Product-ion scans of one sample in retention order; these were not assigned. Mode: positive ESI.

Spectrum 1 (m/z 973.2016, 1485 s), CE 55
| m/z | rel. int. |
|---|---|
| 84.5811 | 923 |
| 92.5090 | 842 |
| 118.0996 | 941 |
| 127.3297 | 900 |
| 136.4189 | 854 |
| 151.2704 | 810 |
| 201.0090 | 999 |

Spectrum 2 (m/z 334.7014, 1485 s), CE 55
| m/z | rel. int. |
|---|---|
| 50.9342 | 670 |
| 51.7995 | 805 |
| 91.9863 | 999 |
| 124.7663 | 769 |
| 147.6295 | 808 |
| 149.7195 | 919 |
| 189.5634 | 856 |
| 208.7231 | 819 |
| 244.0711 | 774 |

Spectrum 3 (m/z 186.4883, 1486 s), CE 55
| m/z | rel. int. |
|---|---|
| 52.7685 | 904 |
| 55.3839 | 807 |
| 58.1983 | 868 |
| 69.0409 | 868 |
| 97.3851 | 999 |

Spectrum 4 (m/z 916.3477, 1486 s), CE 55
| m/z | rel. int. |
|---|---|
| 105.9774 | 999 |
| 253.2381 | 881 |
| 322.3567 | 707 |
| 324.0728 | 877 |
| 832.9119 | 849 |

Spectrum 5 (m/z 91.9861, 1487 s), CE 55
| m/z | rel. int. |
|---|---|
| 52.9061 | 940 |
| 75.7315 | 999 |

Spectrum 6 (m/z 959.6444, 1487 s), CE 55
| m/z | rel. int. |
|---|---|
| 86.0515 | 790 |
| 279.2485 | 953 |
| 294.0831 | 853 |
| 312.3412 | 878 |
| 494.2173 | 941 |
| 557.1486 | 999 |

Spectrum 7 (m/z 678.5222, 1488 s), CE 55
| m/z | rel. int. |
|---|---|
| 63.9872 | 619 |
| 107.0936 | 783 |
| 152.0425 | 721 |
| 512.3278 | 999 |

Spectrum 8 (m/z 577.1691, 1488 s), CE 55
| m/z | rel. int. |
|---|---|
| 71.0792 | 865 |
| 209.2445 | 899 |
| 222.0546 | 999 |
| 488.8449 | 988 |

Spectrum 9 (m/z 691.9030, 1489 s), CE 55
| m/z | rel. int. |
|---|---|
| 54.5354 | 720 |
| 81.8043 | 847 |
| 108.2175 | 999 |
| 124.4761 | 950 |
| 157.5022 | 992 |
| 171.3795 | 946 |
| 445.1037 | 960 |
| 455.1662 | 914 |

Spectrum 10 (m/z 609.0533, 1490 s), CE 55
| m/z | rel. int. |
|---|---|
| 63.9818 | 675 |
| 95.0927 | 794 |
| 99.8934 | 865 |
| 107.0584 | 999 |
| 120.0696 | 843 |
| 298.7927 | 767 |

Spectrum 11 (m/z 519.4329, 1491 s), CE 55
| m/z | rel. int. |
|---|---|
| 122.1658 | 935 |
| 147.8769 | 999 |
| 157.0443 | 923 |
| 157.9310 | 843 |
| 168.8297 | 835 |

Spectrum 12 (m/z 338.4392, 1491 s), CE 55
| m/z | rel. int. |
|---|---|
| 73.1247 | 999 |
| 100.3382 | 882 |
| 105.5274 | 896 |
| 112.4134 | 859 |
| 172.6896 | 956 |

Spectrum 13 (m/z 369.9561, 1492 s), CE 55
| m/z | rel. int. |
|---|---|
| 52.4276 | 699 |
| 63.8283 | 691 |
| 66.1608 | 677 |
| 74.4660 | 766 |
| 75.7279 | 826 |
| 78.2994 | 783 |
| 87.8342 | 867 |
| 256.6015 | 999 |

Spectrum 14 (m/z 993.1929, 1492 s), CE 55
| m/z | rel. int. |
|---|---|
| 142.9427 | 873 |
| 289.8943 | 833 |
| 310.3447 | 835 |
| 952.2125 | 999 |

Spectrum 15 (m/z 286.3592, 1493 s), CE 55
| m/z | rel. int. |
|---|---|
| 97.5412 | 874 |
| 112.3687 | 999 |
| 216.8094 | 959 |
| 228.1361 | 953 |
| 231.0968 | 936 |

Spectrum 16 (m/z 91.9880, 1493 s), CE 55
| m/z | rel. int. |
|---|---|
| 53.2321 | 797 |
| 56.2248 | 816 |
| 58.4304 | 856 |
| 58.6649 | 866 |
| 59.5300 | 872 |
| 67.2433 | 996 |
| 84.8167 | 999 |
| 85.7915 | 808 |

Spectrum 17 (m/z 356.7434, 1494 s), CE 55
| m/z | rel. int. |
|---|---|
| 55.7808 | 529 |
| 64.8498 | 604 |
| 66.7779 | 520 |
| 107.4875 | 630 |
| 136.6334 | 999 |
| 149.3384 | 693 |
| 163.6427 | 708 |

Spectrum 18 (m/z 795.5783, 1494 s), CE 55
| m/z | rel. int. |
|---|---|
| 55.8628 | 756 |
| 70.0982 | 810 |
| 80.9327 | 823 |
| 83.3877 | 817 |
| 87.1676 | 999 |
| 166.3516 | 850 |
| 280.1010 | 911 |

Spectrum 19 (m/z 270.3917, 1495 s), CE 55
| m/z | rel. int. |
|---|---|
| 54.5711 | 749 |
| 70.0948 | 729 |
| 123.8032 | 827 |
| 212.0631 | 809 |
| 242.0930 | 999 |

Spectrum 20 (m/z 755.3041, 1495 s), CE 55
| m/z | rel. int. |
|---|---|
| 213.9574 | 979 |
| 239.0737 | 827 |
| 263.9225 | 999 |
| 265.1768 | 969 |
| 296.8036 | 878 |
| 350.3028 | 831 |

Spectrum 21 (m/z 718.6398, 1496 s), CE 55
| m/z | rel. int. |
|---|---|
| 78.0424 | 725 |
| 173.1458 | 799 |
| 263.2677 | 878 |
| 633.7839 | 999 |
| 689.4414 | 944 |

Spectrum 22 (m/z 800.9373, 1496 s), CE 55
| m/z | rel. int. |
|---|---|
| 126.8278 | 867 |
| 167.0575 | 999 |
| 259.0481 | 997 |
| 349.0806 | 866 |
| 463.0136 | 885 |
| 553.7462 | 855 |

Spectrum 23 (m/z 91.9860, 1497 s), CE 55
| m/z | rel. int. |
|---|---|
| 56.4050 | 750 |
| 60.9438 | 999 |

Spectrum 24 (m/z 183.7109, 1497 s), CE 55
| m/z | rel. int. |
|---|---|
| 52.2376 | 852 |
| 53.5900 | 793 |
| 59.8692 | 786 |
| 65.1734 | 908 |
| 76.6223 | 999 |
| 78.0335 | 831 |
| 85.3746 | 808 |
| 120.6433 | 898 |
| 124.6583 | 888 |
| 163.5515 | 939 |
| 178.0303 | 912 |

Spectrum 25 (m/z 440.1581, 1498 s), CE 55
| m/z | rel. int. |
|---|---|
| 50.7444 | 992 |
| 51.6866 | 847 |
| 82.9753 | 881 |
| 156.6121 | 999 |
| 180.1418 | 983 |
| 229.4450 | 964 |
| 249.5658 | 924 |
| 255.8638 | 999 |

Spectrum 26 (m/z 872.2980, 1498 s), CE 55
| m/z | rel. int. |
|---|---|
| 71.9355 | 736 |
| 87.1197 | 694 |
| 91.1015 | 731 |
| 97.9076 | 792 |
| 100.9607 | 849 |
| 123.1436 | 763 |
| 234.9848 | 967 |
| 273.0236 | 773 |
| 426.2354 | 999 |
| 808.8386 | 979 |

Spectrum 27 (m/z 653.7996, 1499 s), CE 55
| m/z | rel. int. |
|---|---|
| 52.0826 | 780 |
| 52.9543 | 870 |
| 153.8835 | 851 |
| 187.0152 | 960 |
| 322.1266 | 930 |
| 438.3744 | 999 |
| 510.4357 | 973 |
| 530.6624 | 972 |

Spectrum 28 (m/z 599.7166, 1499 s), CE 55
| m/z | rel. int. |
|---|---|
| 58.0731 | 960 |
| 88.8672 | 826 |
| 199.9184 | 999 |
| 387.4516 | 910 |

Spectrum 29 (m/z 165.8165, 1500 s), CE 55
| m/z | rel. int. |
|---|---|
| 55.8404 | 777 |
| 72.5271 | 802 |
| 73.4157 | 936 |
| 103.0682 | 999 |

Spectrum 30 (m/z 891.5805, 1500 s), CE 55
| m/z | rel. int. |
|---|---|
| 70.9509 | 740 |
| 163.1640 | 898 |
| 300.0654 | 907 |
| 857.8952 | 999 |
| 882.3646 | 864 |

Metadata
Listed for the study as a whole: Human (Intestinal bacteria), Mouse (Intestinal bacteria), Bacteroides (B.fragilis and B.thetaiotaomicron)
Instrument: Thermo Q-Exactive HF
Preparation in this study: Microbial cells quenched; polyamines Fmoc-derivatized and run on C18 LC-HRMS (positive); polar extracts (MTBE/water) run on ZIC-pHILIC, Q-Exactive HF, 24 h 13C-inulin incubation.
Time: 24 h
Method: Fmoc-derivatization-LC-HRMS
Treatment: 13C-labelled inulin tracer
Material: culture medium supernatant
Study: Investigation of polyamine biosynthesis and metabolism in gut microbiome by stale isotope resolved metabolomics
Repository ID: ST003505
